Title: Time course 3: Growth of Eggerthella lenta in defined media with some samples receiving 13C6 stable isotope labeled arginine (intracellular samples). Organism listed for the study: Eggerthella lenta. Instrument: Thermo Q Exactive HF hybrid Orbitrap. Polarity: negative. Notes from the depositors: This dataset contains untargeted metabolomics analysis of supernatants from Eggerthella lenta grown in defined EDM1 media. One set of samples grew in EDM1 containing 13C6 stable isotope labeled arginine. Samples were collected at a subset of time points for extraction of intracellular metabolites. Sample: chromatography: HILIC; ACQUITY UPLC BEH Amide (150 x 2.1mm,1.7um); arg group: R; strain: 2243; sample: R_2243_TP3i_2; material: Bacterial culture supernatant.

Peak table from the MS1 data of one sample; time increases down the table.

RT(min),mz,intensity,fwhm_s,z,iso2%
6.29,100.9048,1.2e4,11,-,-
6.30,129.9758,8.2e4,48,-,-
6.30,61.9976,4.4e4,5,-,-
6.30,173.0043,3.4e4,42,-,-
6.30,174.9562,2.8e4,69,-,-
6.30,162.8789,2.5e4,8,-,-
6.30,189.9082,2.2e4,8,-,-
6.30,212.1342,2.0e4,7,-,-
6.30,113.0086,1.7e4,8,-,-
6.30,259.1123,1.6e4,5,-,-
6.31,215.8808,3.2e4,20,-,-
6.31,162.8471,1.5e4,6,-,-
6.31,338.8408,1.2e4,21,-,-
6.34,241.8991,1.4e5,21,-,-
6.34,130.0510,1.3e5,5,-,-
6.34,91.0205,4.5e4,7,-,-
6.34,187.9105,3.5e4,6,-,-
6.34,92.9200,2.7e4,60,-,-
6.34,160.8815,2.5e4,8,-,-
6.35,91.0002,2.1e4,5,-,-
6.37,408.8235,5.6e4,49,-,-
6.37,212.0176,1.9e4,10,-,-
6.37,188.8947,1.6e4,16,-,-
6.37,262.8541,1.2e4,28,-,-
6.38,187.8510,2.8e4,13,-,-
6.38,384.8463,2.2e4,103,-,-
6.38,191.9284,1.3e4,15,-,-
6.38,250.8844,1.3e4,21,-,-
6.40,187.8728,2.3e4,6,-,-
6.40,160.8501,1.6e4,12,-,-
6.40,218.9635,1.5e4,23,-,-
6.41,186.8976,3.7e4,21,-,-
6.41,90.9868,2.2e4,4,-,-
6.41,146.9713,1.7e4,23,-,-
6.41,145.0700,1.6e4,118,-,-
6.41,132.8968,1.4e4,19,-,-
6.41,462.8055,1.3e4,40,-,-
6.41,130.9574,1.2e4,19,-,-
6.43,116.0717,1.1e5,52,-,-
6.43,91.0195,5.2e4,6,1,-
6.43,162.8311,1.8e4,9,-,-
6.43,168.9810,1.8e4,11,-,-
6.43,272.8831,1.6e4,21,-,-
6.43,146.9988,1.4e4,17,-,-
6.43,191.8625,1.4e4,9,-,-
6.44,248.8872,3.5e4,42,-,-
6.44,172.9580,2.4e4,34,-,-
6.44,104.9539,2.0e4,28,-,-
6.44,189.8482,1.5e4,6,-,-
6.44,394.8912,1.5e4,23,-,-
6.44,190.9768,1.3e4,16,-,-
6.45,136.9098,1.1e5,96,-,-
6.45,196.8944,2.3e4,29,-,-
6.45,159.8787,1.6e4,19,-,-
6.45,85.0044,1.2e4,27,-,-
6.46,326.9036,4.7e4,41,-,-
6.46,138.9069,3.6e4,82,-,-
6.46,316.8748,2.4e4,30,-,-
6.46,112.9644,1.7e4,11,-,-
6.48,264.8820,1.2e4,30,-,-
6.49,118.0510,1.7e5,31,-,-
6.49,111.0200,1.5e5,79,-,-
6.49,130.0510,1.5e5,10,-,-
6.49,138.8602,5.5e4,55,-,-
6.49,102.9569,4.6e4,41,-,-
6.49,92.9200,2.7e4,11,-,-
6.49,332.8047,1.5e4,21,-,-
6.49,388.7662,1.3e4,42,-,-
6.49,128.0096,1.2e4,17,-,-
6.49,190.8816,1.2e4,13,-,-
6.50,258.9160,1.1e5,101,-,-
6.50,330.8073,3.7e4,43,-,-
6.50,398.7948,3.6e4,34,-,-
6.50,139.8728,2.3e4,20,-,-
6.50,208.9349,1.8e4,7,-,-
6.50,230.8822,1.4e4,7,-,-
6.50,124.8856,1.3e4,17,-,-
6.50,128.0081,1.2e4,22,-,-
6.51,182.8967,7.8e4,90,-,-
6.51,376.8127,5.4e4,94,-,-
6.51,98.9069,4.0e4,134,-,-
6.51,122.9755,2.7e4,34,-,-
6.51,472.8343,2.1e4,44,-,-
6.51,100.9052,1.6e4,6,-,-
6.51,175.0013,1.4e4,34,-,-
6.51,214.8223,1.2e4,8,-,-
6.53,170.8333,2.1e4,4,-,-
6.54,378.8104,2.6e4,41,-,-
6.55,168.8871,1.0e5,21,-,-
6.55,212.8849,7.9e4,21,-,-
6.55,335.8913,7.6e4,37,-,-
6.55,243.8993,6.4e4,17,-,-
6.55,123.9020,4.6e4,107,-,-
6.55,122.8940,3.7e4,20,-,-
6.55,186.8647,2.5e4,18,-,-
6.55,91.0078,2.0e4,4,-,-
6.55,177.9032,2.0e4,9,-,-
6.55,168.8363,1.4e4,10,-,-
6.56,126.8810,1.7e5,23,-,-
6.56,128.8781,1.1e5,39,-,-
6.56,325.8624,7.5e4,10,-,-
6.56,321.9039,4.2e4,9,-,-
6.56,145.8622,3.7e4,21,-,-
6.56,327.8594,3.4e4,11,-,-
6.56,275.8799,3.2e4,9,-,-
6.56,142.9817,2.5e4,25,-,-
6.56,229.8744,2.3e4,10,-,-
6.56,130.8751,1.8e4,16,-,-
6.57,91.0202,5.3e4,10,-,-
6.57,319.8272,5.1e4,4,-,-
6.57,357.8805,5.0e4,6,-,-
6.57,316.8330,4.7e4,7,-,-
6.57,171.8314,2.4e4,2,-,-
6.58,119.9470,1.4e5,3,-,-
6.59,221.9029,9.6e4,9,-,-
6.59,159.8452,9.4e4,8,-,-
6.59,96.9222,8.6e4,4,-,-
6.59,154.9283,6.4e4,3,-,-
6.60,197.7942,1.1e5,9,-,-
6.60,195.7974,9.5e4,9,-,-
6.60,199.7886,5.4e4,8,-,-
6.60,148.0438,4.9e4,34,-,-
6.60,78.9591,4.4e4,6,-,-
6.60,279.8574,2.2e4,7,-,-
6.61,263.8896,1.8e5,7,-,-
6.61,160.8037,1.0e5,5,-,-
6.61,162.8002,9.1e4,7,-,-
6.61,162.8761,7.7e4,9,-,-
6.61,70.9461,7.6e4,6,-,-
6.61,195.0413,5.3e4,9,-,-
6.61,220.8453,4.6e4,6,-,-
6.61,254.8268,4.5e4,5,-,-
6.61,166.8660,4.1e4,4,-,-
6.61,134.7504,2.9e4,4,-,-
6.63,163.8396,1.8e5,9,-,-
6.63,285.8144,1.7e5,6,-,-
6.63,130.0509,1.7e5,14,-,-
6.63,301.8632,1.5e5,5,-,-
6.63,63.9560,1.5e5,5,-,-
6.63,64.4553,1.3e5,5,-,-
6.63,82.9720,1.3e5,5,-,-
6.63,63.9571,1.1e5,5,-,-
6.63,64.4563,1.0e5,5,-,-
6.63,223.8395,1.0e5,5,-,-
6.63,222.8502,8.1e4,5,-,-
6.63,142.9729,7.0e4,3,-,-
6.63,222.8425,6.0e4,3,-,-
6.63,90.9876,5.8e4,25,-,-
6.63,129.0193,5.8e4,27,-,-
6.63,184.8767,5.6e4,3,-,-
6.63,140.9759,5.6e4,3,-,-
6.63,217.8501,4.6e4,5,-,-
6.63,223.9002,4.1e4,12,-,-
6.63,262.8131,3.8e4,3,-,-
6.63,177.9130,3.8e4,5,-,-
6.64,220.8534,9.0e4,5,-,-
6.64,198.5943,6.2e4,8,-,-
6.64,64.9546,5.2e4,5,-,-
6.64,64.9555,3.5e4,5,-,-
6.64,75.7981,3.1e4,6,-,-
6.65,170.8481,1.5e5,5,-,-
6.65,234.8509,1.4e5,6,-,-
6.65,158.8629,7.0e4,5,-,-
6.65,287.8111,7.0e4,5,-,-
6.65,197.0265,5.2e4,9,-,-
6.65,183.8715,4.1e4,5,-,-
6.65,115.0401,3.1e4,7,-,-
6.66,178.8339,1.1e5,5,-,-
6.66,132.9463,9.9e4,6,-,-
6.66,177.8368,1.4e5,5,-,-
6.66,129.0557,1.1e5,62,-,-
6.66,191.8167,5.4e4,5,-,-
6.66,110.8990,4.7e4,5,-,-
6.66,172.0980,4.3e4,11,-,-
6.66,199.8245,4.2e4,7,-,-
6.66,123.8778,3.2e4,5,-,-
6.67,72.9432,6.7e4,7,-,-
6.68,166.8361,1.8e5,4,-,-
6.68,165.8440,1.5e5,7,-,-
6.68,208.8372,9.6e4,7,-,-
6.68,161.9136,8.6e4,2,-,-
6.68,168.8323,7.8e4,9,-,-
6.68,183.8346,6.9e4,12,-,-
6.68,152.8837,6.8e4,3,-,-
6.68,108.9020,5.2e4,4,-,-
6.68,154.9282,4.5e4,4,-,-
6.68,150.8867,4.2e4,3,-,-
6.69,192.0667,1.6e5,118,-,-
6.69,211.8310,1.6e5,6,-,-
6.69,199.7942,1.5e5,4,-,-
6.69,206.8399,1.1e5,4,-,-
6.69,201.8534,5.6e4,10,-,-
6.69,99.0088,5.0e4,8,-,-
6.69,193.8104,3.8e4,7,-,-
6.69,191.8582,2.2e4,5,-,-
6.71,195.7644,1.6e5,8,-,-
6.71,129.8673,5.8e4,12,-,-
6.71,174.8872,5.4e4,6,-,-
6.72,417.6441,1.4e5,4,-,-
6.72,438.6639,1.0e5,4,-,-
6.72,442.6580,6.8e4,4,-,-
6.72,445.6757,5.7e4,4,-,-
6.72,436.6673,5.3e4,4,-,-
6.72,230.9668,4.3e4,11,-,-
6.72,418.6056,4.3e4,3,-,-
6.72,274.7649,3.5e4,4,-,-
6.72,473.7069,3.4e4,4,-,-
6.72,210.8341,3.4e4,4,-,-
6.72,388.6849,3.3e4,3,-,-
6.72,434.5795,2.5e4,2,-,-
6.73,443.6784,1.4e5,4,-,-
6.73,467.7158,1.2e5,5,-,-
6.73,437.6873,1.1e5,4,-,-
6.73,440.6609,1.0e5,4,-,-
6.73,471.7097,8.5e4,5,-,-
6.73,465.7190,6.2e4,4,-,-
6.73,121.0294,4.4e4,23,-,-
6.73,416.6084,3.8e4,3,-,-
6.73,176.8843,2.2e4,4,-,-
6.74,469.7127,1.3e5,5,-,-
6.74,161.9030,5.2e4,8,-,-
6.74,214.8595,2.7e4,5,-,-
6.74,161.0456,2.3e4,21,-,-
6.74,244.8016,2.1e4,3,-,-
6.74,212.1316,1.4e4,5,-,-
6.75,121.9046,1.6e5,8,-,-
6.75,164.8975,1.0e5,8,-,-
6.75,138.8815,1.0e5,4,-,-
6.75,170.8708,9.8e4,7,-,-
6.75,301.7276,5.1e4,5,-,-
6.75,222.8424,3.9e4,4,-,-
6.75,208.8251,3.4e4,3,-,-
6.75,272.7682,3.3e4,2,-,-
6.75,137.0357,2.3e4,7,-,-
6.75,117.9131,2.1e4,3,-,-
6.75,128.8814,2.0e4,3,-,-
6.75,189.8696,1.8e4,3,-,-
6.76,169.8340,1.8e5,3,-,-
6.76,167.8367,1.7e5,3,-,-
6.76,192.9002,9.8e4,5,-,-
6.76,241.7936,9.5e4,3,-,-
6.76,187.8610,8.6e4,4,-,-
6.76,180.8997,7.7e4,5,-,-
6.76,120.9077,7.3e4,8,-,-
6.76,171.8317,7.2e4,3,-,-
6.76,63.9560,6.9e4,4,-,-
6.76,269.8451,6.8e4,3,-,-
6.76,140.8785,6.6e4,11,-,-
6.76,255.7917,6.6e4,4,-,-
6.76,243.7905,6.4e4,4,-,-
6.76,281.7644,6.1e4,3,-,-
6.76,224.8271,5.7e4,3,-,-
6.76,235.8278,4.7e4,3,-,-
6.76,186.8655,4.7e4,9,-,-
6.76,234.8507,4.6e4,3,-,-
6.76,189.8579,4.4e4,4,-,-
6.76,128.8781,4.4e4,5,-,-
6.76,255.8067,4.4e4,4,-,-
6.76,136.9098,3.4e4,4,-,-
6.76,100.9259,3.3e4,3,-,-
6.76,256.8464,3.1e4,3,-,-
6.76,64.9546,2.8e4,3,-,-
6.76,134.9227,2.4e4,6,-,-
6.76,130.9365,2.4e4,4,-,-
6.76,64.9555,2.3e4,3,-,-
6.76,97.9313,2.3e4,5,-,-
6.76,236.8171,2.1e4,3,-,-
6.76,147.9275,2.0e4,4,-,-
6.76,118.8996,2.0e4,3,-,-
6.76,285.9088,2.0e4,3,-,-
6.76,156.0303,1.8e4,5,-,-
6.76,126.0308,1.8e4,4,-,-
6.76,116.0581,1.3e4,5,-,-
6.77,215.8768,1.7e5,3,-,-
6.77,102.9320,1.6e5,3,-,-
6.77,129.9363,1.4e5,6,-,-
6.77,200.8589,1.2e5,3,-,-
6.77,177.9031,1.1e5,3,-,-
6.77,234.8199,7.7e4,3,-,-
6.77,199.8509,6.3e4,3,-,-
6.77,244.8492,5.0e4,3,-,-
6.77,275.8800,4.8e4,3,-,-
6.77,160.9356,4.8e4,3,-,-
6.77,316.8329,4.7e4,3,-,-
6.77,222.8300,4.5e4,4,-,-
6.77,220.8454,4.1e4,3,-,-
6.77,298.8696,4.0e4,3,-,-
6.77,222.8502,3.8e4,3,-,-
6.77,194.8973,3.1e4,3,-,-
6.78,132.9002,1.7e5,4,-,-
6.78,194.9059,1.6e5,3,-,-
6.78,114.9341,1.4e5,9,-,-
6.78,137.8918,1.1e5,3,-,-
6.78,225.8974,8.9e4,4,-,-
6.78,187.9419,8.1e4,4,-,-
6.78,174.9262,8.0e4,5,-,-
6.78,171.9318,4.1e4,7,-,-
6.78,223.9086,4.1e4,3,-,-
6.78,233.9306,2.3e4,5,-,-
6.78,84.9387,1.3e4,4,-,-
6.79,287.0441,1.6e5,3,-,-
6.79,89.0245,1.6e5,43,-,-
6.79,203.0827,8.5e4,3,-,-
6.79,165.0225,7.8e4,5,-,-
6.79,371.0057,7.7e4,2,-,-
6.79,105.9894,5.1e4,3,-,-
6.79,120.9277,3.6e4,3,-,-
6.79,246.9943,3.6e4,2,-,-
6.79,93.0079,3.4e4,20,-,-
6.79,200.8899,3.4e4,3,-,-
6.79,83.9308,2.3e4,3,-,-
6.79,68.0142,2.3e4,28,-,-
6.79,88.0405,2.2e4,23,-,-
6.79,144.0454,1.7e4,19,-,-
6.80,370.8152,3.6e4,2,-,-
6.80,288.8514,2.5e4,2,-,-
6.80,454.7765,1.8e4,3,-,-
6.82,248.0331,5.3e4,4,-,-
6.82,415.9560,1.8e4,3,-,-
6.84,132.9235,7.9e4,8,-,-
6.84,800.6517,5.9e4,7,1,-
6.84,202.9290,5.9e4,4,-,-
6.84,718.6889,4.4e4,7,-,-
6.84,378.2037,4.3e4,4,-,-
6.84,158.9391,1.8e4,4,-,-
6.84,133.9235,1.4e4,4,-,-
6.84,636.7256,1.2e4,8,-,-
6.85,548.7670,1.7e5,10,1,42
6.85,632.7287,9.5e4,9,-,-
6.85,466.8034,7.8e4,10,-,-
6.85,884.6140,3.0e4,5,1,-
6.85,128.5481,2.7e4,6,-,-
6.85,759.6701,2.3e4,5,-,-
6.85,758.6704,1.6e4,5,-,-
6.85,552.7639,1.6e4,8,-,-
6.85,132.9619,1.6e4,4,-,-
6.85,468.8022,1.4e4,9,-,-
6.85,84.9697,1.4e4,6,-,-
6.85,720.6864,1.4e4,6,-,-
6.85,384.8404,1.2e4,8,-,-
6.85,136.0404,1.2e4,9,-,-
6.86,129.3730,2.6e4,4,-,-
6.86,130.9844,2.6e4,4,-,-
6.86,88.0041,2.3e4,28,-,-
6.88,716.6903,6.7e4,7,-,-
6.88,634.7268,5.1e4,9,-,-
6.88,802.6504,4.6e4,7,1,-
6.88,843.6316,3.3e4,4,1,-
6.88,130.9295,2.0e4,5,-,-
6.88,760.6693,1.9e4,4,-,-
6.88,114.0561,1.5e4,21,-,-
6.89,118.0510,1.2e5,4,-,-
6.89,886.6114,2.6e4,6,1,33
6.89,117.0433,1.7e4,19,-,-
6.89,842.6328,1.4e4,4,-,-
6.89,119.0238,1.2e4,9,-,-
6.94,214.0488,7.3e4,4,-,-
6.94,288.8512,2.2e4,8,-,-
6.94,454.7764,2.1e4,6,-,-
6.94,299.1379,1.8e4,3,-,-
6.94,293.1761,1.5e4,13,-,-
6.94,624.6979,1.4e4,10,-,-
6.95,406.1046,1.4e5,3,-,-
6.95,98.9392,9.3e4,5,-,-
6.95,186.0228,8.8e4,5,-,-
6.95,360.0991,6.8e4,3,-,-
6.95,213.0099,6.1e4,5,-,-
6.95,275.0100,3.7e4,3,-,-
6.95,286.8536,3.6e4,8,-,-
6.95,370.8149,3.4e4,7,-,-
6.95,321.0154,2.6e4,4,-,-
6.95,538.7379,1.8e4,6,-,-
6.95,456.7743,1.7e4,6,-,-
6.95,231.0128,1.6e4,4,-,-
6.95,540.7352,1.4e4,6,-,-
6.95,490.7303,1.4e4,8,-,-
6.95,228.0181,1.2e4,4,-,-
6.95,91.0088,1.2e4,10,-,-
6.97,406.7689,1.5e4,8,-,-
6.98,132.0124,5.9e4,13,-,-
6.98,165.0225,3.6e4,8,-,-
6.98,144.9292,2.3e4,4,-,-
6.98,368.8129,2.3e4,8,-,-
6.98,91.0072,1.5e4,9,-,-
6.98,128.0716,1.4e4,11,-,-
6.99,130.0509,1.8e5,16,-,-
6.99,118.0510,1.2e5,25,-,-
6.99,94.9806,2.8e4,5,-,-
6.99,196.9470,1.6e4,17,-,-
6.99,132.0302,1.3e4,19,-,-
7.01,280.9086,1.6e4,13,-,-
7.01,364.8700,1.6e4,10,-,-
7.01,143.0543,1.2e4,21,-,-
7.03,145.9497,7.2e4,8,-,-
7.03,200.8899,6.7e4,13,-,-
7.03,358.8515,6.3e4,10,-,-
7.03,442.8129,3.8e4,10,-,-
7.03,172.9579,3.2e4,7,-,-
7.03,360.8515,2.6e4,7,-,-
7.03,444.8132,2.4e4,4,-,-
